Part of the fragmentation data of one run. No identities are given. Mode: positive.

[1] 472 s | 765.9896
very strong [above 70% of base peak]:
518.3226
strong [30-70%]:
519.3238 / 459.2495
medium [10-30%]:
460.2528 / 104.1069
weak [below 10%]:
763.4780 / 762.9854 / 520.3279 / 461.2616 / 184.0732

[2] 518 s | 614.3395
very strong [above 70% of base peak]:
546.3535
strong [30-70%]:
487.2825
medium [10-30%]:
547.3550 / 488.2820 / 341.3041 / 104.1080
weak [below 10%]:
614.3310 / 548.3580 / 489.2771 / 465.2349 / 203.0038 / 146.9832

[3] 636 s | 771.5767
very strong [above 70% of base peak]:
184.0727
medium [10-30%]:
771.5819 / 146.9813
weak [below 10%]:
769.5663 / 768.5778 / 767.5771 / 700.4476 / 587.4834 / 566.5197 / 565.5143 / 328.2273 / 327.2322 / 185.0768 / 125.0009

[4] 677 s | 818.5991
very strong [above 70% of base peak]:
184.0728
strong [30-70%]:
818.6019 / 185.0757
medium [10-30%]:
815.6929 / 814.6780 / 637.4735 / 146.9820
weak [below 10%]:
816.6928 / 760.5283 / 759.5410 / 639.5010 / 638.4839 / 636.5443 / 635.5375 / 633.5807 / 631.5677 / 186.0776 / 125.0025

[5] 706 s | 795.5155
very strong [above 70% of base peak]:
184.0735
medium [10-30%]:
361.2717 / 337.2742 / 146.9838
weak [below 10%]:
792.5873 / 724.5173 / 723.5496 / 606.5607 / 592.5319 / 540.4760 / 362.2796 / 185.0770 / 125.0013

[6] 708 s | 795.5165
very strong [above 70% of base peak]:
184.0737
strong [30-70%]:
793.4981
medium [10-30%]:
337.2732 / 120.9671
weak [below 10%]:
795.5116 / 606.5550 / 457.2334 / 362.2785 / 361.2728 / 359.2485 / 339.2781 / 338.2782 / 195.0006 / 185.0799 / 146.9837 / 124.9995 / 98.9860 / 95.0858

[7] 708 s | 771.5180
very strong [above 70% of base peak]:
184.0730
medium [10-30%]:
337.2765
weak [below 10%]:
769.6010 / 769.4810 / 768.5865 / 587.4729 / 339.2838 / 185.0746

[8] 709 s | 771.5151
very strong [above 70% of base peak]:
184.0737
medium [10-30%]:
769.5873 / 768.5853 / 337.2716
weak [below 10%]:
723.5209 / 587.4738 / 585.5185 / 566.5134 / 457.2283 / 339.2837 / 338.2737 / 311.2505 / 193.1945 / 185.0768 / 146.9822

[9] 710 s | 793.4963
very strong [above 70% of base peak]:
184.0726
strong [30-70%]:
793.4977 / 457.2304 / 338.2761 / 337.2738
medium [10-30%]:
605.5474 / 458.2328 / 439.2212 / 339.2824 / 195.0056 / 185.0749 / 146.9810
weak [below 10%]:
791.5417 / 459.2409 / 359.2520 / 336.2569 / 335.2522 / 120.9659

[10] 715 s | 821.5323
very strong [above 70% of base peak]:
184.0737
medium [10-30%]:
819.5139 / 818.6022 / 549.4854 / 385.2652 / 339.2888 / 146.9820
weak [below 10%]:
819.6033 / 818.5029 / 817.5057 / 750.5107 / 638.5953 / 434.2359 / 433.2357 / 387.2891 / 337.2803 / 195.0046 / 125.0031

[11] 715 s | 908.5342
very strong [above 70% of base peak]:
283.0202
strong [30-70%]:
908.5297
medium [10-30%]:
647.5082 / 627.5223 / 626.5172 / 625.5166 / 339.2891 / 265.0060 / 184.0750
weak [below 10%]:
905.4971 / 904.5066 / 340.2891 / 286.9918 / 285.0238 / 284.0222 / 203.1779 / 203.0513 / 149.1325

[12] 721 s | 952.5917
very strong [above 70% of base peak]:
884.6058
strong [30-70%]:
885.6109
medium [10-30%]:
952.5858 / 907.5891 / 886.6067
weak [below 10%]:
906.5807 / 816.4921 / 537.3460 / 461.2054 / 286.9946

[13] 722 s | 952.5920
very strong [above 70% of base peak]:
885.6091 / 884.6060
medium [10-30%]:
952.5835 / 886.6167
weak [below 10%]:
908.5734 / 907.5779 / 906.5836 / 704.5591

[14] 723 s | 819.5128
very strong [above 70% of base peak]:
819.5139 / 184.0724
strong [30-70%]:
481.2321 / 459.2472 / 340.2912 / 339.2895
medium [10-30%]:
817.4934 / 816.7104 / 815.6862 / 482.2375 / 363.2765 / 362.2768 / 361.2740 / 341.2951 / 195.0028 / 186.0773 / 185.0764 / 120.9675

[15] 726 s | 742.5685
very strong [above 70% of base peak]:
184.0729
medium [10-30%]:
742.5696 / 146.9800
weak [below 10%]:
573.4836 / 311.2578 / 185.0801

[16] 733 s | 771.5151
very strong [above 70% of base peak]:
184.0735
medium [10-30%]:
768.5870 / 600.5027 / 599.4979 / 339.2868 / 337.2722 / 313.2711
weak [below 10%]:
769.5847 / 769.4886 / 767.5284 / 738.4861 / 563.5611 / 340.2880 / 338.2805 / 185.0782 / 146.9788 / 124.9985 / 104.1096

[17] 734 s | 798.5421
very strong [above 70% of base peak]:
184.0735
strong [30-70%]:
796.6134 / 795.5054
medium [10-30%]:
796.5101 / 794.4935 / 459.2457 / 457.2255 / 339.2890 / 195.0012
weak [below 10%]:
379.2739 / 365.2594 / 341.3036 / 340.2915 / 337.2674 / 185.0778 / 146.9820 / 123.1179 / 109.1047

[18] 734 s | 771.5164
very strong [above 70% of base peak]:
184.0737
medium [10-30%]:
768.5799 / 599.5007 / 339.2893
weak [below 10%]:
769.5836 / 600.5027 / 337.2719 / 313.2712 / 185.0769 / 146.9815 / 124.9992

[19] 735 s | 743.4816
very strong [above 70% of base peak]:
184.0733
strong [30-70%]:
743.4819 / 195.0029
medium [10-30%]:
550.4883
weak [below 10%]:
551.4882 / 549.4895 / 185.0727

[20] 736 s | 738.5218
very strong [above 70% of base peak]:
549.4871
strong [30-70%]:
550.4896
medium [10-30%]:
551.4944
weak [below 10%]:
311.2554 / 239.2376 / 184.0720

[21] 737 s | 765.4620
very strong [above 70% of base peak]:
575.5022
strong [30-70%]:
765.4634 / 576.5045 / 198.9744 / 184.0734
medium [10-30%]:
577.5063 / 313.2712 / 237.2215
weak [below 10%]:
762.5978 / 761.5931 / 487.2370 / 435.1829 / 339.2850 / 311.2566 / 216.9856 / 195.0033 / 186.0782 / 185.0747

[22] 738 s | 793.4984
very strong [above 70% of base peak]:
184.0736
strong [30-70%]:
793.4965 / 791.4833 / 339.2906 / 337.2717 / 195.0014
medium [10-30%]:
790.5436 / 789.6199 / 606.5504 / 605.5451 / 601.5009 / 600.5091 / 459.2469 / 341.2974 / 338.2750 / 313.2731 / 198.9742 / 146.9814

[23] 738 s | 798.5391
very strong [above 70% of base peak]:
184.0724
medium [10-30%]:
796.6193 / 185.0767
weak [below 10%]:
796.5045 / 795.5232 / 626.5193 / 459.2377 / 339.2862 / 337.2724 / 195.0027 / 146.9814 / 125.0015

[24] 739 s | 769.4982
very strong [above 70% of base peak]:
769.4968 / 195.0035 / 184.0730
strong [30-70%]:
576.5063
medium [10-30%]:
767.4723 / 766.5381 / 765.4722 / 577.5049 / 575.5055 / 198.9722 / 146.9840
weak [below 10%]:
767.5499 / 766.4899 / 597.4819 / 578.5157 / 563.5450 / 196.0079 / 185.0733

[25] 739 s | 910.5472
very strong [above 70% of base peak]:
283.0189
strong [30-70%]:
910.5480
medium [10-30%]:
629.5421 / 628.5303 / 627.5313
weak [below 10%]:
907.5230 / 650.5155 / 649.5140 / 630.5456 / 443.2504 / 341.3009 / 284.0201 / 265.0069 / 203.1785 / 109.1010

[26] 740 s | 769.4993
very strong [above 70% of base peak]:
769.4981 / 195.0024
strong [30-70%]:
577.5095 / 576.5057 / 184.0737
medium [10-30%]:
575.5028
weak [below 10%]:
766.5259 / 766.4613 / 700.4819 / 624.5144 / 599.4932 / 578.5096 / 185.0772 / 176.9909 / 146.9809 / 135.1151 / 124.9995 / 109.1001

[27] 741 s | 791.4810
very strong [above 70% of base peak]:
184.0735
strong [30-70%]:
791.4805 / 198.9745
medium [10-30%]:
789.6138 / 788.6096 / 600.5086 / 599.5004 / 339.2881 / 337.2709 / 313.2768 / 216.9848
weak [below 10%]:
606.5497 / 605.5576 / 601.5295 / 513.2568 / 363.2796 / 341.3055 / 335.2586

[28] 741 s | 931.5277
very strong [above 70% of base peak]:
286.9907
strong [30-70%]:
931.5275
medium [10-30%]:
792.4823 / 653.5547 / 287.9952
weak [below 10%]:
927.4467 / 859.4655 / 791.4830 / 655.5623 / 654.5509 / 652.5172 / 651.5413 / 625.2630 / 341.3021 / 329.2347 / 304.9984 / 198.9728 / 147.1188

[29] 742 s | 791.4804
very strong [above 70% of base peak]:
184.0745
strong [30-70%]:
791.4812 / 198.9734
medium [10-30%]:
789.6266 / 788.6086 / 605.5530 / 601.5168 / 600.5071 / 599.4991 / 339.2867 / 337.2766 / 216.9829 / 195.0029 / 185.0738
weak [below 10%]:
788.5383 / 787.6783 / 602.5219 / 340.2897

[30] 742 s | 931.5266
very strong [above 70% of base peak]:
286.9920
strong [30-70%]:
931.5319
medium [10-30%]:
791.4785 / 653.5443 / 287.9911 / 198.9706
weak [below 10%]:
928.4695 / 927.4457 / 792.4928 / 654.5621 / 652.5396 / 625.2761 / 485.1932 / 465.2435 / 305.0008 / 288.9929 / 283.0228 / 268.9826

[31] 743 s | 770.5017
very strong [above 70% of base peak]:
195.0031 / 184.0725
strong [30-70%]:
770.5010
medium [10-30%]:
768.5826 / 577.5057 / 576.5051 / 575.5010 / 146.9817
weak [below 10%]:
701.4856 / 700.4844 / 578.5085 / 385.2709 / 185.0748 / 176.9904 / 123.1156

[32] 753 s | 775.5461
very strong [above 70% of base peak]:
184.0735
strong [30-70%]:
339.2867
medium [10-30%]:
772.6255 / 593.4534 / 146.9809
weak [below 10%]:
773.6230 / 772.5114 / 771.5114 / 602.5150 / 601.5143 / 594.4541 / 340.2890 / 265.2554 / 185.0772 / 124.9977 / 98.9852

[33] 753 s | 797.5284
very strong [above 70% of base peak]:
797.5311 / 339.2895
strong [30-70%]:
795.5127 / 340.2928 / 195.0028 / 184.0724
medium [10-30%]:
601.5125 / 459.2455 / 361.2732 / 341.2934
weak [below 10%]:
794.4949 / 727.5125 / 460.2509 / 362.2739 / 265.2516 / 176.9892 / 146.9799 / 120.9651

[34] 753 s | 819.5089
very strong [above 70% of base peak]:
819.5098
strong [30-70%]:
817.4885 / 184.0719
medium [10-30%]:
815.6839 / 481.2219 / 361.2766 / 341.3055 / 216.9833 / 198.9728 / 146.9837
weak [below 10%]:
464.2325 / 463.2234 / 362.2737 / 339.2870 / 195.0011 / 185.0760 / 176.9906 / 95.0885

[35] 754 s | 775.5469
very strong [above 70% of base peak]:
184.0732
strong [30-70%]:
339.2878
medium [10-30%]:
773.6302 / 340.2932 / 146.9818
weak [below 10%]:
773.5320 / 772.6203 / 772.5136 / 771.5100 / 726.4999 / 601.5234 / 594.4593 / 593.4594 / 433.2321 / 313.2661 / 185.0753

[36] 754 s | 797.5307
very strong [above 70% of base peak]:
797.5287 / 340.2934 / 339.2909 / 184.0738
strong [30-70%]:
795.5120 / 459.2487 / 195.0035
medium [10-30%]:
794.5045 / 601.5182 / 460.2566 / 361.2729 / 265.2575 / 185.0761 / 120.9666
weak [below 10%]:
793.4910 / 726.5060 / 437.2024 / 341.2983

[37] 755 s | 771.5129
very strong [above 70% of base peak]:
184.0731
strong [30-70%]:
771.5163 / 769.4979 / 339.2884 / 195.0018
medium [10-30%]:
768.5897 / 459.2518 / 433.2321 / 340.2914 / 313.2757
weak [below 10%]:
768.4860 / 461.2671 / 434.2324 / 415.2267 / 341.2979 / 314.2774 / 185.0809 / 146.9832

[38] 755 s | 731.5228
very strong [above 70% of base peak]:
184.0734
strong [30-70%]:
729.5256
medium [10-30%]:
728.5144 / 727.5034 / 392.2897 / 339.2873
weak [below 10%]:
713.4999 / 667.5333 / 590.5461 / 589.5537 / 314.2747 / 313.2716 / 186.0830 / 185.0736 / 146.9834 / 124.9995 / 98.9852

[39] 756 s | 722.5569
very strong [above 70% of base peak]:
184.0743
strong [30-70%]:
722.5560
medium [10-30%]:
720.5920 / 146.9826
weak [below 10%]:
543.4426 / 537.4888 / 521.4539 / 186.0762 / 185.0787

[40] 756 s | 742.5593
very strong [above 70% of base peak]:
184.0744
medium [10-30%]:
742.5593 / 740.5286 / 313.2749
weak [below 10%]:
726.5031 / 712.5559 / 711.5312 / 600.5129 / 599.5050 / 549.4847 / 314.2760 / 185.0789 / 125.0003 / 105.0717

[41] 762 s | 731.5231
very strong [above 70% of base peak]:
184.0733
medium [10-30%]:
729.5219 / 728.5170 / 727.5065 / 339.2892 / 313.2719 / 185.0806
weak [below 10%]:
713.4860 / 667.5193 / 577.5240 / 537.4791 / 494.3363 / 340.2869 / 314.2806 / 294.3110 / 146.9802 / 124.9993

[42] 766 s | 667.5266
very strong [above 70% of base peak]:
667.5242
weak [below 10%]:
629.5355 / 342.3046 / 341.3007

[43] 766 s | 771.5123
very strong [above 70% of base peak]:
184.0725
strong [30-70%]:
771.5066 / 339.2902
medium [10-30%]:
769.5022 / 768.5821 / 459.2409 / 433.2368 / 415.2137 / 340.2891 / 313.2732 / 185.0736
weak [below 10%]:
769.5981 / 704.5283 / 341.3113 / 265.2531 / 226.9483 / 195.0053 / 146.9811

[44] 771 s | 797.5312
very strong [above 70% of base peak]:
797.5349 / 184.0723
strong [30-70%]:
339.2898
medium [10-30%]:
795.5134 / 794.4986 / 521.4545 / 461.2582 / 460.2560 / 459.2484 / 457.2321 / 441.2378 / 342.3096 / 341.3019 / 340.2937 / 195.0043 / 146.9843
weak [below 10%]:
726.5072 / 627.5368

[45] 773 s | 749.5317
very strong [above 70% of base peak]:
184.0729
strong [30-70%]:
747.6090
medium [10-30%]:
746.5999 / 746.4974 / 577.5154 / 361.2762 / 195.0032
weak [below 10%]:
749.5403 / 745.5052 / 607.5042 / 578.5200 / 563.5015 / 389.2686 / 388.2635 / 339.2944 / 313.2784 / 185.0749 / 146.9804

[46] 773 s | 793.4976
very strong [above 70% of base peak]:
793.4949 / 339.2897 / 198.9746
strong [30-70%]:
184.0727
medium [10-30%]:
603.5375 / 601.5122 / 459.2401 / 341.3025 / 340.2920 / 337.2726 / 216.9833
weak [below 10%]:
741.5284 / 726.5045 / 604.5325 / 515.2772 / 463.2187 / 301.2106 / 176.9888

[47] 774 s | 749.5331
very strong [above 70% of base peak]:
184.0730
strong [30-70%]:
746.6084 / 577.5177
medium [10-30%]:
747.6075 / 746.5087 / 745.4940 / 578.5181 / 195.0024
weak [below 10%]:
747.5020 / 569.4483 / 552.5026 / 388.2637 / 362.2815 / 361.2719 / 185.0771 / 146.9814 / 124.9987 / 104.1086

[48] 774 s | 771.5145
very strong [above 70% of base peak]:
771.5142 / 195.0034
strong [30-70%]:
578.5214 / 184.0731
medium [10-30%]:
579.5231 / 577.5167
weak [below 10%]:
769.5875 / 768.5855 / 767.4794 / 599.5008 / 580.5284 / 339.2873 / 265.2552 / 198.9737 / 196.0062 / 176.9923 / 149.1304 / 109.1019

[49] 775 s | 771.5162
very strong [above 70% of base peak]:
771.5176 / 195.0039
strong [30-70%]:
578.5248 / 184.0740
medium [10-30%]:
579.5262 / 577.5203
weak [below 10%]:
769.4854 / 768.5895 / 767.4876 / 580.5262 / 265.2515 / 198.9745 / 196.0062 / 176.9936

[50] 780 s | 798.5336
very strong [above 70% of base peak]:
195.0032 / 184.0730
strong [30-70%]:
798.5381 / 794.4978 / 146.9811
medium [10-30%]:
796.6187 / 795.5002 / 793.4983 / 627.5430 / 619.4687 / 605.5411 / 604.5328 / 515.2747 / 340.2953 / 198.9741 / 185.0783
weak [below 10%]:
337.2722 / 176.9948

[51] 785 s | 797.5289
very strong [above 70% of base peak]:
797.5289 / 195.0029
strong [30-70%]:
794.5010 / 604.5372 / 198.9749 / 184.0735
medium [10-30%]:
795.5042 / 793.4945 / 605.5419 / 603.5343 / 339.2881 / 265.2498
weak [below 10%]:
515.2798 / 441.2388 / 216.9837 / 196.0073 / 176.9920 / 146.9806

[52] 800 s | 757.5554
very strong [above 70% of base peak]:
184.0739
medium [10-30%]:
757.5585
weak [below 10%]:
754.5161 / 753.5211 / 185.0764

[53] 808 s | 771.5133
very strong [above 70% of base peak]:
771.5142
strong [30-70%]:
195.0020 / 184.0746
medium [10-30%]:
769.5967 / 768.5784 / 629.4804 / 578.5236 / 488.2213 / 487.2212 / 385.2712
weak [below 10%]:
727.4739 / 647.5014 / 577.5194 / 339.2902 / 279.2611 / 226.9539 / 164.0088 / 120.9672

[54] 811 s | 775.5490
very strong [above 70% of base peak]:
184.0734
strong [30-70%]:
146.9827
medium [10-30%]:
775.5508 / 773.5189 / 772.6279 / 772.5218 / 771.5137 / 595.4802 / 390.2761 / 385.2753 / 195.0029
weak [below 10%]:
773.6172 / 634.5305 / 633.5270 / 573.4924 / 339.2947 / 185.0801 / 125.0006

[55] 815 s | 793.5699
very strong [above 70% of base peak]:
603.5336
strong [30-70%]:
604.5353 / 339.2887
medium [10-30%]:
790.5286 / 789.5176 / 605.5351 / 265.2514 / 198.9749 / 195.0018 / 184.0746
weak [below 10%]:
791.5087 / 606.5397 / 341.3068 / 340.2927 / 185.0777 / 164.0075 / 163.1533 / 123.1160

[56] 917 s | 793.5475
very strong [above 70% of base peak]:
184.0735
medium [10-30%]:
790.5681 / 783.5698 / 778.5397 / 725.5601 / 185.0744 / 146.9803
weak [below 10%]:
791.5772 / 782.5767 / 745.4841 / 666.4800 / 622.4995 / 621.4805 / 600.4985 / 543.4854 / 542.4903 / 186.0815 / 125.0022

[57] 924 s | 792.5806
very strong [above 70% of base peak]:
184.0736
medium [10-30%]:
792.5856 / 790.5715 / 782.5692 / 621.4796
weak [below 10%]:
784.5803 / 783.5651 / 725.5541 / 599.4920 / 542.4800 / 185.0778 / 146.9831 / 125.0005

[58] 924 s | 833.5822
very strong [above 70% of base peak]:
184.0727
medium [10-30%]:
831.5704 / 830.5596
weak [below 10%]:
829.5676 / 666.4789 / 652.5952 / 650.5919 / 185.0770 / 146.9820

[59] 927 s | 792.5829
very strong [above 70% of base peak]:
184.0729
medium [10-30%]:
792.5833 / 790.5728 / 783.5724 / 782.5682
weak [below 10%]:
784.5742 / 725.5509 / 621.4846 / 542.4890 / 185.0760 / 146.9830 / 125.0002

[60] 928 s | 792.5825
very strong [above 70% of base peak]:
184.0738
medium [10-30%]:
782.5634
weak [below 10%]:
792.5890 / 790.5720 / 783.5704 / 621.4825 / 185.0759 / 146.9823 / 125.0000

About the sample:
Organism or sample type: Homo sapiens
Acquired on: maXis
Sample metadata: clinical group: cystic fibrosis; extract: ethyl acetate:methanol:water 2:2:1; material: lung tissue
Study: Cystic Fibrosis Human lung tissue
Keywords: cystic fibrosis, human tissue, lung
